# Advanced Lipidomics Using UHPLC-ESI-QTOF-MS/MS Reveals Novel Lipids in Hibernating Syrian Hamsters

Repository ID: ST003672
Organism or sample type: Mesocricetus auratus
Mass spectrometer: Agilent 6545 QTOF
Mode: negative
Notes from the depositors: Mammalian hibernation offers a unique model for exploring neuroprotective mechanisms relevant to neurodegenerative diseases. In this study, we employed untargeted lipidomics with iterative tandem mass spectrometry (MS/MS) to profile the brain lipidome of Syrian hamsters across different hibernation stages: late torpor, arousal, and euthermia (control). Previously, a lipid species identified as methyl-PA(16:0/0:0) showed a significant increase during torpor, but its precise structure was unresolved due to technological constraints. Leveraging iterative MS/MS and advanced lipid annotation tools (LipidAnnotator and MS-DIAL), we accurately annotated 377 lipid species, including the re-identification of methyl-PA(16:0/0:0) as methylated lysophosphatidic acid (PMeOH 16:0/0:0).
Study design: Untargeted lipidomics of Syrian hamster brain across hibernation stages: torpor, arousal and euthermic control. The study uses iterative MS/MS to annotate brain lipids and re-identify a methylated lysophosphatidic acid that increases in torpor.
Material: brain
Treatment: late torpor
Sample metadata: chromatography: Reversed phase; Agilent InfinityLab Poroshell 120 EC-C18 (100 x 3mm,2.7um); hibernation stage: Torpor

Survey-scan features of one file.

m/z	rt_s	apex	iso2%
174.041	43	3.4e4	2
285.073	43	2.0e4	-
128.035	43	2.1e5	-
187.072	43	1.7e5	1
122.969	43	1.7e5	-
303.083	43	3.2e4	-
146.046	43	3.2e4	-
273.037	43	2.4e4	3
308.098	43	2.1e4	-
102.056	43	1.9e4	-
296.008	43	1.8e4	-
130.051	43	1.7e4	-
125.072	43	1.6e4	3
134.894	43	1.4e4	-
167.021	43	1.2e4	-
322.114	43	9.4e3	-
173.057	43	8.6e3	-
124.991	43	8.3e3	-
123.968	43	7.7e3	-
143.082	43	7.5e3	-
240.018	43	6.2e3	-
166.017	43	6.2e3	-
124.966	43	5.5e3	-
132.030	44	1.5e4	-
140.035	44	1.2e4	-
218.103	44	1.2e4	-
165.040	44	8.0e3	-
190.017	44	5.7e3	-
118.904	44	3.1e4	-
116.907	44	3.1e4	-
120.901	44	1.0e4	-
118.992	45	8.4e4	-
267.073	45	7.7e3	-
161.045	45	7.0e3	107
220.941	45	5.7e3	-
179.056	45	5.6e4	-
124.007	45	3.7e4	8
162.982	45	3.0e4	-
955.971	45	1.3e4	38
112.985	45	1.3e4	-
1081.898	45	6.4e3	110
101.024	45	5.3e3	-
141.017	46	3.5e4	-
145.062	46	2.6e4	-
338.244	46	8.3e3	-
112.051	46	7.1e3	-
225.161	46	6.7e3	-
135.031	46	3.8e4	-
111.020	46	2.0e4	25
134.047	46	1.3e4	-
104.035	46	9.1e3	-
118.051	46	7.7e3	-
151.026	47	9.4e4	-
108.020	47	6.6e3	-
137.023	47	7.6e3	-
115.020	47	6.1e3	-
111.004	48	7.6e4	-
110.008	48	3.4e4	-
157.007	48	3.3e4	-
156.010	48	2.3e4	-
131.010	48	1.1e4	-
155.013	48	8.3e3	-
109.010	48	5.4e3	-
133.010	48	5.4e3	-
151.996	50	1.1e4	-
168.969	50	9.5e3	-
152.992	50	2.0e4	-
265.157	60	7.1e3	-
473.218	64	1.1e4	7
199.170	89	8.5e3	-
122.969	117	3.3e4	-
227.201	130	4.2e4	2
100.968	130	3.5e4	-
524.278	130	1.8e4	6
500.278	134	1.3e4	5
253.217	142	7.1e4	-
327.234	144	1.5e6	2
283.243	144	1.2e4	3
409.236	144	1.1e4	5
241.217	149	5.8e3	-
303.234	155	2.3e6	2
385.236	155	1.5e4	3
554.346	156	1.7e4	6
241.217	156	3.1e4	2
279.233	160	1.6e5	-
452.278	161	1.2e4	5
580.362	166	1.1e4	8
406.296	167	6.2e3	-
329.248	168	2.0e4	4
267.232	169	8.8e3	-
478.293	171	1.4e4	6
329.248	174	6.7e4	3
305.248	179	6.1e4	3
437.290	183	6.9e3	-
255.234	184	2.5e6	2
337.235	184	1.7e4	7
419.239	185	5.9e3	-
305.248	189	2.8e4	3
462.298	193	9.1e3	6
281.249	196	2.6e6	-
363.251	196	1.7e4	-
445.254	196	6.7e3	-
379.231	196	5.7e3	68
331.264	199	2.6e5	3
384.311	201	1.1e4	6
389.291	204	7.7e4	3
269.248	205	1.3e4	-
582.377	207	7.3e3	9
307.263	211	3.8e4	3
365.246	212	1.1e4	27
562.312	212	8.0e3	6
389.291	212	7.1e5	3
269.248	212	5.7e4	2
480.309	212	4.9e4	4
349.275	212	2.4e4	4
644.315	212	5.4e3	8
415.306	221	1.2e4	-
295.263	222	6.7e3	-
333.279	233	1.3e4	4
464.314	233	8.9e3	-
403.306	236	1.8e4	5
283.265	239	4.1e6	2
365.267	239	3.3e4	4
447.270	239	1.2e4	7
381.247	239	9.3e3	60
567.535	239	9.3e3	8
529.273	239	7.0e3	7
611.276	239	5.4e3	6
359.295	242	1.7e4	4
309.280	246	2.5e5	3
399.311	250	2.4e4	4
417.322	251	5.1e5	3
393.277	252	1.6e4	33
377.306	252	7.3e3	-
641.572	252	6.0e3	11
223.027	258	1.3e4	10
417.324	259	4.3e6	4
393.278	259	8.5e4	28
377.307	259	5.2e4	-
118.924	259	1.6e4	-
441.264	259	1.3e4	18
641.572	259	1.2e4	12
277.184	259	9.9e3	-
325.183	259	8.4e3	7
425.305	259	8.3e3	-
291.199	259	7.9e3	-
311.168	259	7.9e3	7
437.273	259	6.7e3	-
339.199	259	6.5e3	7
239.059	259	6.5e3	17
723.595	259	5.8e3	14
403.304	259	1.2e4	32
335.295	259	1.1e4	4
613.540	259	8.1e3	-
419.263	259	7.3e3	11
423.310	259	5.9e3	-
305.215	259	5.7e3	-
100.933	260	2.1e4	-
468.303	260	6.2e3	11
459.326	262	1.0e4	8
297.279	263	2.5e4	3
443.337	264	6.5e3	6
431.337	281	7.8e3	6
311.295	288	6.6e4	2
223.027	289	7.6e3	16
337.311	292	3.7e4	3
445.353	296	1.2e4	5
1074.018	302	1.0e4	-
1115.019	302	5.5e3	-
1063.027	302	1.6e4	-
445.353	305	1.3e5	4
325.310	315	7.0e3	-
351.326	319	6.2e3	6
112.985	323	7.2e3	-
152.992	324	6.0e3	-
917.479	325	1.8e4	-
928.470	325	8.6e3	-
223.027	326	7.3e3	13
778.514	334	8.2e3	13
804.529	344	5.6e3	17
339.326	348	2.0e4	5
881.517	350	1.1e4	16
1077.042	350	6.0e3	-
365.342	352	1.1e4	-
857.518	360	4.4e4	13
473.384	367	1.4e4	7
883.533	368	1.8e4	16
1544.867	370	1.1e4	40
822.541	381	7.1e4	14
931.494	383	6.2e3	-
353.342	387	6.7e3	-
806.546	396	1.9e5	13
888.548	396	6.3e3	19
940.000	408	2.4e4	-
141.016	411	1.6e4	-
835.533	416	1.2e4	15
909.549	417	9.7e3	-
808.561	423	2.7e4	17
568.494	426	5.4e3	-
761.580	430	1.5e4	13
367.357	431	2.8e4	4
967.552	433	1.5e4	16
1049.554	433	7.5e3	21
885.550	434	2.6e5	11
747.517	435	1.5e4	12
596.471	435	8.4e3	12
579.393	436	8.1e3	22
291.199	436	7.8e3	-
305.215	436	5.9e3	-
122.969	436	3.6e4	-
479.323	436	3.1e4	13
325.183	436	8.4e3	9
339.199	436	5.7e3	-
938.513	437	1.6e4	-
277.184	437	1.1e4	-
311.168	437	7.2e3	-
1020.515	437	6.4e3	25
834.529	438	1.1e5	13
856.510	438	3.3e4	15
939.516	438	7.9e3	-
398.265	440	7.3e3	-
760.512	442	1.6e4	-
459.326	443	5.8e3	-
239.060	443	6.5e3	17
594.509	444	2.2e4	9
223.027	444	1.1e4	-
864.575	445	1.7e4	17
790.559	451	1.6e4	12
786.528	456	1.1e4	-
762.508	457	1.5e5	10
844.510	457	2.2e4	14
926.513	457	8.6e3	-
850.571	462	4.6e4	14
594.511	464	6.2e5	7
648.481	464	4.2e4	8
620.504	464	2.9e4	8
810.527	464	7.0e3	-
597.485	464	1.0e5	7
570.465	464	4.2e4	37
534.488	464	4.1e4	7
840.575	464	2.4e4	14
922.578	464	6.0e3	19
619.507	464	5.8e3	-
876.587	468	2.2e4	16
789.526	468	1.1e4	-
788.523	470	2.4e4	-
381.373	475	7.5e3	-
816.575	477	1.3e4	15
738.507	478	6.1e4	9
820.510	478	1.1e4	-
795.528	480	9.3e3	15
834.576	484	4.3e4	15
876.586	484	6.3e3	21
902.602	486	9.8e3	21
860.592	488	1.8e4	17
846.525	490	5.9e3	17
764.523	491	3.2e4	11
821.544	491	1.3e4	-
822.548	493	5.7e3	11
852.587	499	2.0e4	18
878.602	505	5.8e3	-
473.400	506	1.3e5	5
746.513	509	7.6e4	12
886.607	509	2.0e4	17
828.515	509	1.2e4	17
863.564	516	1.0e4	-
890.602	518	6.3e3	-
854.530	521	5.5e3	22
772.528	522	3.0e4	-
836.592	522	2.5e4	16
773.531	523	1.5e4	-
884.607	523	7.5e3	-
805.579	524	3.1e4	17
828.599	524	1.3e4	14
856.576	524	8.2e3	14
808.592	524	5.9e3	16
742.584	525	1.0e5	10
778.560	525	2.3e4	42
802.604	525	2.1e4	14
862.607	527	7.4e3	20
748.528	530	6.0e3	-
599.501	534	1.7e5	7
572.481	534	8.0e4	31
596.527	535	8.6e5	7
804.515	535	6.2e3	16
536.504	535	5.4e4	7
722.512	535	3.4e4	11
622.520	535	2.8e4	9
650.497	536	5.3e4	8
621.523	536	6.3e3	-
871.615	540	2.7e4	13
953.617	540	1.1e4	16
789.613	540	1.5e5	10
792.576	546	2.2e5	10
874.579	547	4.2e4	13
956.581	547	1.5e4	-
748.528	548	6.2e4	10
1038.584	549	5.4e3	20
830.530	551	6.7e3	-
789.548	554	9.8e3	-
395.389	555	1.0e4	-
788.544	556	2.2e4	-
812.604	556	1.1e4	-
810.526	556	6.3e3	-
789.585	557	1.4e4	16
762.564	557	1.1e4	37
726.588	557	1.3e4	-
840.580	557	6.4e3	18
786.610	558	5.6e4	13
892.606	558	1.0e4	20
727.591	559	6.5e3	-
648.535	560	1.4e4	10
625.516	561	2.9e4	10
598.496	561	1.6e4	42
622.542	561	4.5e5	8
562.520	562	2.5e4	8
676.512	562	2.1e4	-
902.599	563	6.7e3	-
818.592	564	2.7e5	11
900.594	565	5.2e4	-
1064.599	565	5.9e3	-
982.597	565	1.7e4	-
579.393	565	5.3e3	-
766.538	568	9.1e3	15
790.540	577	2.8e5	11
872.542	577	3.9e4	15
409.276	577	7.0e3	-
744.598	577	6.0e3	-
954.544	578	1.2e4	-
878.603	579	8.3e4	17
904.619	581	1.3e5	15
277.183	581	5.8e3	-
598.541	582	7.8e3	10
844.606	583	7.1e3	-
716.523	584	3.2e4	11
798.525	585	6.3e3	-
869.609	588	7.2e3	8
868.606	589	1.3e4	-
152.991	594	5.3e3	-
791.627	596	7.0e3	16
742.538	600	3.4e4	-
824.546	601	6.9e3	-
823.559	601	6.5e3	-
930.544	606	1.2e4	18
766.539	607	1.8e5	10
848.541	607	3.1e4	14
610.540	607	1.9e4	9
862.607	608	3.4e4	17
888.625	610	3.2e5	16
970.625	610	6.3e3	20
814.619	611	6.1e3	14
791.600	611	8.8e3	16
788.625	612	1.6e4	13
880.619	631	7.6e4	14
789.572	631	8.9e3	15
906.634	634	1.5e4	20
750.543	643	1.6e4	14
815.588	649	1.2e4	-
816.591	651	6.4e3	-
856.546	651	1.6e4	-
774.544	652	1.0e5	-
118.924	652	1.6e4	-
938.549	652	6.1e3	-
892.629	655	1.7e4	23
864.623	663	2.6e4	17
776.558	663	2.8e4	13
804.611	663	5.8e3	-
940.000	664	2.4e4	-
782.531	664	9.6e3	-
890.640	665	1.0e5	-
700.528	665	5.3e4	10
996.009	669	5.6e3	-
884.607	670	2.6e4	17
912.638	670	1.9e4	18
930.597	670	1.4e4	22
468.281	670	6.3e3	-
770.616	671	3.0e5	10
833.611	671	1.5e5	13
806.592	671	9.7e4	38
830.636	671	6.1e4	-
856.638	671	4.3e4	12
836.623	671	2.1e4	12
816.617	671	9.4e3	14
855.633	671	9.1e3	-
902.565	671	9.0e3	24
852.617	671	7.6e3	16
870.645	671	7.3e3	17
994.641	671	7.0e3	21
898.676	671	6.5e3	15
792.554	672	1.6e4	13
127.054	673	6.5e3	-
882.645	674	1.5e4	-
910.622	674	9.8e3	-
859.626	674	5.6e4	14
832.608	674	4.3e4	-
938.653	674	7.7e3	19
862.638	674	7.3e3	-
796.631	675	1.2e5	12
808.547	675	2.8e4	13
890.549	675	1.1e4	-
